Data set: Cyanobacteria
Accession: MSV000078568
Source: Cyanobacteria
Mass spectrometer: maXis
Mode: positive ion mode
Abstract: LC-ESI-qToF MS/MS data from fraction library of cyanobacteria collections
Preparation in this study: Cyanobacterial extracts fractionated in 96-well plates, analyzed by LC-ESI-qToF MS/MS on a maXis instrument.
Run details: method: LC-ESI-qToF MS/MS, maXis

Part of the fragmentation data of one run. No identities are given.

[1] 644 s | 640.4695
above 25% of base peak	638.2910, 638.4623, 569.3082, 638.2165, 158.9590, 442.1442, 510.2603, 637.2935, 449.1987, 636.3751, 568.3093, 638.5551, 226.9531, 406.7173

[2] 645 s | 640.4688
above 25% of base peak	638.2460, 592.3048, 638.4633, 226.9485, 594.3130, 595.3076, 629.9650, 611.3224, 482.3535, 637.2283, 638.3228, 243.1883, 637.2980, 606.3871

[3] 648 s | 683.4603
above 25% of base peak	680.3506, 226.9539, 559.2760, 561.2769, 179.1793, 382.1263, 681.3231, 681.3614, 318.3191, 338.1927, 309.0977, 384.1053, 613.3905, 270.9924

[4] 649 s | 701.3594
above 25% of base peak	226.9515, 430.9166, 158.9623, 556.2524, 657.2961, 656.2914, 362.9221, 498.9027, 658.3101
below 25%	610.2523, 631.4748, 541.2186, 542.2210, 655.2904

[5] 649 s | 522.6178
above 25% of base peak	519.4676, 270.3138, 320.8593, 184.8875, 252.8766, 242.1838, 520.4008, 135.0619, 520.4683, 519.3888, 250.1369, 242.2891, 385.1557, 333.2336

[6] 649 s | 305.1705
above 25% of base peak	204.1010, 159.0971, 251.1294, 273.1397, 247.1367, 303.1062, 303.1851, 142.0000, 303.1415, 260.8830

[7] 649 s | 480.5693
above 25% of base peak	441.2971, 439.3479, 442.3062, 228.2720, 255.2018, 188.0981, 293.2695, 323.2492, 287.2677, 478.4247, 351.3709, 478.2772, 292.2989, 334.2917

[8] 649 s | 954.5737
above 25% of base peak	651.2642, 652.2715, 918.5415, 951.5322, 653.2795, 226.9484, 612.3030, 919.5519, 952.4293, 935.5790, 519.4704
below 25%	511.2699, 205.0518, 654.2618

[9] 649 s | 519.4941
above 25% of base peak	517.4537, 517.3779, 441.3086, 270.3182, 517.2121, 336.8365, 446.4779, 237.1094, 312.9942
below 25%	305.1357, 503.3176, 447.3025, 516.3588, 485.0500

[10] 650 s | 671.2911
above 25% of base peak	593.2305, 621.2256, 653.2497, 594.2351, 595.2297, 654.2519, 622.2280
below 25%	537.2045, 596.2307, 669.4779, 575.2637, 623.2201, 584.2495, 583.2471

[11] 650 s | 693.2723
above 25% of base peak	634.2277, 675.2387, 690.7781, 661.2244, 598.2546, 653.2531, 677.2344, 691.5084, 548.2673, 635.2221, 539.1990, 626.2357, 691.4387, 447.2267

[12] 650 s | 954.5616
above 25% of base peak	651.2642, 652.2659, 918.5521
below 25%	653.2681, 226.9528, 654.2601, 919.5510, 952.3910, 792.4760, 584.2189, 901.5177, 694.2527, 937.5464, 294.1283
